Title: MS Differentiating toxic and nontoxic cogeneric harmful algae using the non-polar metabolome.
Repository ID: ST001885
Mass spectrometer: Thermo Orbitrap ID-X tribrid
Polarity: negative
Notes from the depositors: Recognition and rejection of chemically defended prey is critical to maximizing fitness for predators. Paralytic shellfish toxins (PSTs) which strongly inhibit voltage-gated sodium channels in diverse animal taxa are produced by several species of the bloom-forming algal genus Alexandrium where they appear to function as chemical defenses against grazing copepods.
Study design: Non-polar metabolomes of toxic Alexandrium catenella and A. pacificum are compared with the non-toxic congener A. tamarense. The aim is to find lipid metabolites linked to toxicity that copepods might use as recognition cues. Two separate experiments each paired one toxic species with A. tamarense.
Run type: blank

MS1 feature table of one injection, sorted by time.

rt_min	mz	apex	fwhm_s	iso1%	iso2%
2.96	401.005	7.1e4	24	-	-
2.96	383.014	6.5e4	6	-	-
2.96	356.998	5.3e4	6	-	-
2.96	695.032	5.2e4	43	-	-
2.96	329.003	4.3e4	57	-	-
2.96	355.285	4.3e4	2	-	-
2.97	433.048	5.3e4	7	-	-
2.97	377.004	5.3e4	18	-	-
2.97	627.045	4.7e4	13	-	-
2.97	631.020	4.7e4	60	-	-
2.98	488.190	1.2e5	3	-	-
2.98	194.989	1.0e5	39	-	-
2.98	486.192	8.4e4	3	-	-
2.98	326.988	7.4e4	64	-	-
2.98	490.187	6.5e4	3	-	-
2.98	223.020	5.4e4	11	-	-
2.98	430.996	5.0e4	51	-	-
2.98	255.027	4.6e4	9	-	-
2.98	287.013	4.6e4	54	-	-
2.98	355.000	4.1e4	8	-	-
2.98	182.988	4.1e4	23	-	-
2.99	437.023	1.2e5	41	-	-
2.99	614.192	7.9e4	3	-	-
2.99	379.000	4.8e4	16	-	-
2.99	202.994	4.1e4	11	-	-
2.99	825.037	4.0e4	6	-	-
3.00	535.474	6.1e4	9	-	-
3.00	312.992	4.7e4	11	-	-
3.00	298.996	4.7e4	23	-	-
3.00	331.002	4.7e4	8	-	-
3.00	262.993	4.7e4	27	-	-
3.00	743.033	4.4e4	16	-	-
3.00	289.012	4.2e4	16	-	-
3.00	583.002	4.1e4	18	-	-
3.01	818.489	6.9e4	2	-	-
3.01	545.006	4.8e4	11	-	-
3.01	837.483	4.2e4	3	-	-
3.02	501.036	7.6e4	33	-	-
3.02	413.005	6.1e4	28	-	-
3.02	371.014	5.2e4	17	-	-
3.02	271.002	5.0e4	19	-	-
3.02	207.051	4.3e4	3	-	-
3.02	779.052	4.2e4	19	-	-
3.02	270.982	4.1e4	3	-	-
3.02	394.995	4.0e4	17	-	-
3.03	321.018	4.5e4	3	-	-
3.03	295.001	4.5e4	3	-	-
3.03	380.999	4.2e4	9	-	-
3.03	937.515	4.2e4	2	-	-
3.03	561.016	4.2e4	28	-	-
3.03	173.926	4.1e4	13	-	-
3.03	567.026	4.1e4	6	-	-
3.04	303.007	5.3e4	19	-	-
3.04	503.015	4.1e4	16	-	-
3.05	737.452	6.8e4	4	-	-
3.05	317.003	4.2e4	43	-	-
3.06	162.982	6.6e4	28	-	-
3.06	501.000	6.3e4	65	-	-
3.06	453.018	4.4e4	17	-	-
3.07	577.031	4.3e4	35	-	-
3.08	515.016	7.4e4	33	-	-
3.08	429.037	6.3e4	14	-	-
3.08	547.059	6.2e4	18	-	-
3.08	665.042	6.1e4	38	-	-
3.08	374.906	5.1e4	12	-	-
3.08	613.029	5.0e4	30	-	-
3.08	337.009	4.5e4	18	-	-
3.08	578.868	4.2e4	12	-	-
3.08	513.000	4.2e4	28	-	-
3.08	529.068	4.2e4	12	-	-
3.08	395.015	4.0e4	55	-	-
3.09	505.333	7.6e4	4	-	-
3.09	333.018	6.6e4	12	-	-
3.09	477.018	6.1e4	15	-	-
3.09	540.905	6.0e4	4	-	-
3.09	266.987	5.9e4	14	-	-
3.09	625.049	5.8e4	10	-	-
3.09	563.032	5.7e4	7	-	-
3.09	611.033	5.6e4	55	-	-
3.09	481.030	5.5e4	13	-	-
3.09	677.025	5.4e4	17	-	-
3.09	463.022	5.0e4	4	-	-
3.09	411.026	4.7e4	11	-	-
3.09	663.026	4.6e4	72	-	-
3.09	629.043	4.5e4	21	-	-
3.09	310.931	4.5e4	4	-	-
3.09	559.040	4.1e4	7	-	-
3.09	627.045	4.1e4	30	-	-
3.09	705.036	4.1e4	23	-	-
3.09	415.057	4.0e4	13	-	-
3.09	727.039	4.0e4	37	-	-
3.09	617.024	4.0e4	20	-	-
3.09	1362.907	4.0e4	4	-	-
3.10	200.859	1.1e5	16	-	-
3.10	351.008	9.6e4	6	-	-
3.10	396.891	8.9e4	3	-	-
3.10	514.894	8.0e4	5	-	-
3.10	485.005	7.0e4	36	-	-
3.10	399.184	7.0e4	3	-	-
3.10	661.030	6.5e4	40	-	-
3.10	1212.917	6.4e4	7	-	-
3.10	216.990	6.3e4	20	-	-
3.10	749.515	6.1e4	2	-	-
3.10	418.996	6.0e4	45	-	-
3.10	604.461	5.8e4	5	-	-
3.10	464.879	5.8e4	4	-	-
3.10	643.039	5.7e4	36	-	-
3.10	397.030	5.5e4	16	91	-
3.10	339.007	5.5e4	7	-	-
3.10	647.051	5.5e4	31	-	-
3.10	601.851	5.4e4	4	-	-
3.10	445.032	5.4e4	4	-	-
3.10	647.014	5.3e4	13	-	-
3.10	513.020	5.1e4	18	-	-
3.10	511.041	4.8e4	48	-	-
3.10	301.012	4.8e4	15	-	-
3.10	595.002	4.7e4	7	-	-
3.10	439.002	4.4e4	41	-	-
3.10	499.004	4.2e4	6	-	-
3.10	737.043	4.1e4	12	-	-
3.10	469.030	1.2e5	46	-	-
3.10	180.862	1.2e5	3	-	-
3.10	418.159	1.1e5	3	-	-
3.10	593.515	1.0e5	4	-	-
3.10	387.026	9.6e4	75	-	-
3.10	172.832	8.7e4	5	-	-
3.10	375.273	8.6e4	4	-	-
3.10	174.829	8.6e4	3	-	-
3.10	582.880	8.4e4	4	-	-
3.10	403.163	8.4e4	3	-	-
3.10	633.036	8.1e4	8	-	-
3.10	178.865	8.0e4	4	-	-
3.10	565.011	7.8e4	4	-	-
3.10	609.400	7.7e4	4	-	-
3.10	325.184	6.7e4	2	-	-
3.10	231.932	6.6e4	3	-	-
3.10	563.015	6.5e4	12	-	-
3.10	533.865	6.5e4	3	-	-
3.10	336.993	6.2e4	14	-	-
3.10	465.877	6.1e4	4	-	-
3.10	399.009	6.1e4	3	-	-
3.10	442.894	6.1e4	7	-	-
3.10	386.989	5.8e4	20	-	-
3.10	356.998	5.7e4	8	-	-
3.10	593.042	5.6e4	6	-	-
3.10	498.917	5.4e4	3	-	-
3.10	531.010	5.4e4	13	-	-
3.10	650.868	5.2e4	2	-	-
3.10	461.023	5.0e4	17	-	-
3.10	681.016	5.0e4	18	-	-
3.10	242.944	5.0e4	8	-	-
3.10	729.055	4.9e4	32	-	-
3.10	645.056	4.9e4	28	-	-
3.10	615.027	4.7e4	30	-	-
3.10	532.867	4.4e4	6	-	-
3.10	659.014	4.4e4	8	-	-
3.10	641.061	4.2e4	13	-	-
3.10	328.904	4.0e4	3	-	-
3.11	180.973	1.0e5	6	-	-
3.11	173.436	8.1e4	12	-	-
3.11	218.989	8.1e4	4	-	-
3.11	1243.745	8.0e4	2	-	-
3.11	656.885	7.5e4	7	-	-
3.11	430.929	7.2e4	2	-	-
3.11	876.585	7.1e4	2	-	-
3.11	319.002	6.7e4	16	-	-
3.11	329.901	6.7e4	4	-	-
3.11	531.027	5.8e4	33	-	-
3.11	367.003	5.8e4	4	-	-
3.11	401.042	5.5e4	50	-	-
3.11	641.024	5.4e4	27	-	-
3.11	481.463	5.2e4	4	-	-
3.11	294.953	4.9e4	6	-	-
3.11	595.021	4.9e4	12	-	-
3.11	495.029	4.9e4	7	-	-
3.11	420.992	4.8e4	23	-	-
3.11	174.827	4.8e4	4	-	-
3.11	535.002	4.7e4	11	-	-
3.11	595.038	4.6e4	27	-	-
3.11	449.007	4.4e4	7	-	-
3.11	182.859	4.2e4	4	-	-
3.11	363.008	4.1e4	11	-	-
3.11	773.024	4.0e4	17	-	-
3.12	273.017	9.8e4	19	-	-
3.12	385.010	7.9e4	50	-	-
3.12	631.040	6.8e4	6	94	-
3.12	534.137	6.7e4	2	-	-
3.12	517.011	6.5e4	11	-	-
3.12	248.996	6.3e4	39	-	-
3.12	595.082	6.1e4	4	-	-
3.12	499.020	6.0e4	13	-	-
3.12	402.885	5.7e4	3	-	-
3.12	431.016	5.6e4	6	-	-
3.12	643.059	5.2e4	11	-	-
3.12	213.015	5.1e4	6	-	-
3.12	605.004	5.0e4	13	-	-
3.12	575.052	4.9e4	2	-	-
3.12	707.052	4.9e4	29	-	-
3.12	579.063	4.5e4	13	-	-
3.12	223.029	4.5e4	3	-	-
3.12	336.942	4.4e4	4	-	-
3.12	657.055	4.3e4	28	-	-
3.12	240.991	4.3e4	38	-	-
3.12	725.043	4.2e4	7	-	-
3.12	479.014	4.2e4	34	-	-
3.12	739.059	4.1e4	21	-	-
3.12	417.000	4.0e4	11	-	-
3.13	419.032	9.4e4	21	-	-
3.13	1367.751	8.4e4	2	101	-
3.13	472.917	7.7e4	7	-	-
3.13	599.013	6.0e4	23	-	-
3.13	371.014	5.2e4	27	-	-
3.13	510.882	5.1e4	12	-	-
3.13	669.017	4.9e4	27	-	-
3.13	545.043	4.8e4	12	-	-
3.13	584.998	4.5e4	8	-	-
3.13	189.008	4.4e4	9	-	-
3.13	267.007	4.4e4	6	-	-
3.13	609.017	4.3e4	10	-	-
3.13	591.027	4.2e4	25	-	-
3.13	398.990	4.1e4	15	-	-
3.14	654.147	1.2e5	2	-	-
3.14	294.950	1.0e5	7	-	-
3.14	345.104	8.8e4	7	-	-
3.14	519.165	8.3e4	6	-	-
3.14	427.391	5.4e4	3	-	-
3.14	365.024	4.6e4	24	-	-
3.14	567.007	4.6e4	36	-	-
3.14	583.002	4.5e4	47	-	-
3.14	527.036	4.3e4	13	-	-
3.14	313.011	4.1e4	8	-	-
3.14	697.011	4.1e4	7	-	-
3.15	339.007	4.6e4	6	-	-
3.15	477.364	4.3e4	6	-	-
3.16	415.021	6.3e4	44	-	-
3.16	264.991	5.8e4	31	-	-
3.16	529.011	4.8e4	27	-	-
3.16	289.009	4.1e4	9	-	-
3.17	475.368	8.9e4	8	-	-
3.17	589.344	5.9e4	3	-	-
3.17	262.995	5.9e4	21	-	-
3.17	367.019	5.6e4	27	-	-
3.17	380.999	4.8e4	4	-	-
3.17	258.901	4.7e4	22	-	-
3.18	351.008	8.2e4	6	-	-
3.18	296.997	4.2e4	15	-	-
3.18	367.000	4.0e4	23	-	-
3.19	383.014	6.1e4	11	-	-
3.20	459.330	9.1e4	4	-	-
3.20	356.998	6.0e4	2	-	-
3.20	295.001	5.2e4	13	-	-
3.20	212.997	4.8e4	24	-	-
3.21	240.060	5.5e4	3	-	-
3.21	1225.537	5.2e4	2	-	-
3.21	994.192	4.9e4	3	-	-
3.21	817.511	4.3e4	3	-	-
3.22	991.193	1.2e5	4	96	67
3.22	903.213	7.5e4	4	88	55
3.22	241.057	6.4e4	3	-	-
3.22	165.041	6.4e4	4	-	-
3.22	894.206	5.7e4	3	-	-
3.23	223.029	1.1e5	3	-	-
3.23	368.998	6.7e4	2	-	-
3.23	356.998	6.0e4	4	-	-
3.23	289.012	4.1e4	14	-	-
3.23	966.104	4.0e4	3	-	-
3.23	509.401	8.1e4	3	-	-
3.23	989.210	6.5e4	4	56	-
3.23	633.018	4.5e4	6	-	-
3.23	960.139	4.3e4	3	94	-
3.24	262.995	6.2e4	27	-	-
3.25	339.006	4.5e4	7	-	-
3.28	884.551	6.5e4	4	58	-
3.28	351.008	5.5e4	2	-	-
3.28	550.997	5.5e4	13	-	-
3.28	745.029	4.0e4	8	-	-
3.29	952.538	4.5e4	3	-	-
3.30	401.005	6.1e4	13	-	-
3.30	331.002	4.5e4	11	-	-
3.30	339.007	4.5e4	10	-	-
3.30	791.051	4.4e4	9	-	-
3.31	307.002	4.2e4	23	-	-
3.31	737.043	4.0e4	10	-	-
3.32	356.998	5.7e4	7	-	-
3.32	295.001	4.8e4	8	-	-
3.35	374.989	4.3e4	29	-	-
3.35	258.901	4.2e4	7	-	-
3.36	368.999	8.4e4	9	-	-
3.37	351.008	5.9e4	3	-	-
3.37	289.009	4.4e4	26	-	-
3.38	427.021	4.3e4	20	-	-
3.38	404.929	4.1e4	13	-	-
3.39	312.992	5.9e4	9	-	-
3.39	218.989	5.8e4	6	-	-
3.39	691.542	5.6e4	2	-	-
3.39	223.020	4.6e4	13	-	-
3.39	334.994	4.5e4	52	-	-
3.40	431.033	6.1e4	36	-	-
3.40	379.000	4.0e4	21	-	-
3.41	380.999	5.8e4	6	-	-
3.41	306.999	5.6e4	5	-	-
3.41	339.008	5.5e4	7	-	-
3.41	632.998	4.8e4	4	-	-
3.41	545.026	4.4e4	32	-	-
3.41	226.966	4.1e4	6	-	-
3.41	255.027	4.1e4	17	-	-
3.41	513.036	4.0e4	32	-	-
3.42	383.014	7.2e4	11	-	-
3.42	356.998	6.1e4	5	-	-
3.42	213.015	6.1e4	4	-	-
3.42	763.531	5.7e4	3	-	-
3.42	675.046	5.2e4	13	-	-
3.43	351.008	6.9e4	3	-	-
3.43	449.023	6.2e4	12	-	-
3.43	591.396	5.2e4	6	-	-
3.43	324.992	4.5e4	17	-	-
3.43	502.995	4.4e4	18	-	-
3.43	274.997	4.3e4	16	-	-
3.44	937.219	1.1e5	5	76	-
3.44	553.390	7.7e4	6	-	-
3.44	229.010	4.8e4	8	-	-
3.44	511.021	4.1e4	20	-	-
3.45	368.999	9.5e4	7	-	-
3.46	180.989	8.5e4	57	-	-
3.46	401.005	6.6e4	15	-	-
3.46	336.993	6.4e4	15	-	-
3.46	182.988	4.0e4	27	-	-
3.47	525.000	4.4e4	9	-	-
3.47	643.059	4.0e4	7	-	-
3.49	865.514	6.6e4	6	57	-
3.49	577.520	4.4e4	3	-	-
3.50	901.458	8.3e4	5	59	-
3.50	559.020	4.6e4	18	-	-
3.52	646.490	4.8e4	3	-	-
3.52	481.013	4.2e4	37	-	-
3.53	240.991	5.6e4	18	-	-
3.54	272.997	4.4e4	22	-	-
3.54	823.022	4.1e4	8	-	-
3.55	571.360	4.6e4	3	-	-
3.56	467.422	5.4e4	4	-	-
3.56	356.998	5.3e4	6	-	-
3.56	339.008	5.0e4	8	-	-
3.56	581.399	4.3e4	3	-	-
3.56	791.499	4.3e4	3	-	-
3.56	331.002	4.1e4	13	-	-
3.56	835.041	4.1e4	23	-	-
3.58	904.616	1.2e5	4	55	-
3.58	774.574	1.1e5	4	47	-
3.58	368.999	6.7e4	6	-	-
3.59	1063.230	8.2e4	4	87	48
3.59	968.225	7.1e4	3	62	-
3.59	1040.123	6.3e4	5	86	-
3.59	165.041	4.8e4	4	-	-
3.60	1034.157	9.1e4	4	71	65
3.60	977.231	8.7e4	4	-	-
3.60	978.232	8.6e4	3	86	58
3.60	223.029	5.1e4	4	-	-
3.61	314.078	6.1e4	3	-	-
3.61	881.519	5.2e4	3	-	-
3.61	383.014	4.2e4	12	-	-
3.61	182.988	4.1e4	13	-	-
3.62	1042.121	5.8e4	4	62	-
3.62	1030.095	4.8e4	4	80	-
3.63	499.431	4.2e4	3	-	-
3.65	218.989	8.0e4	8	-	-
3.65	401.005	6.1e4	18	-	-
3.65	597.054	6.0e4	8	-	-
3.65	319.002	4.9e4	12	-	-
3.65	433.263	4.3e4	3	-	-
3.65	356.998	4.1e4	2	-	-
3.66	368.999	5.7e4	7	-	-
3.66	651.324	5.1e4	4	-	-
3.66	565.338	4.9e4	2	-	-
3.66	298.996	4.5e4	8	-	-
3.67	294.982	4.9e4	54	-	-
3.68	581.399	5.0e4	3	-	-
3.68	657.055	4.1e4	33	-	-
3.68	613.029	4.1e4	15	-	-
3.69	356.998	4.5e4	4	-	-
3.69	545.026	4.1e4	23	-	-
3.69	569.399	4.1e4	4	-	-
3.70	739.088	4.3e4	26	-	-
3.74	182.988	4.3e4	6	-	-
3.75	218.989	7.4e4	4	-	-
3.75	366.983	4.4e4	28	-	-
3.75	503.015	4.4e4	11	-	-
3.75	319.000	4.1e4	7	-	-
3.76	689.114	4.1e4	27	-	-
3.78	356.998	5.5e4	7	-	-
3.78	294.951	4.1e4	16	-	-
3.79	691.111	4.3e4	27	-	-
3.80	319.002	4.4e4	8	-	-
3.81	825.037	4.1e4	23	-	-
3.82	479.390	9.8e4	4	-	-
3.82	173.926	4.9e4	87	-	-
3.83	481.030	4.6e4	39	-	-
3.83	471.009	4.3e4	43	-	-
3.84	218.989	6.6e4	3	-	-
3.84	271.002	5.8e4	8	-	-
3.84	807.574	5.6e4	7	50	-
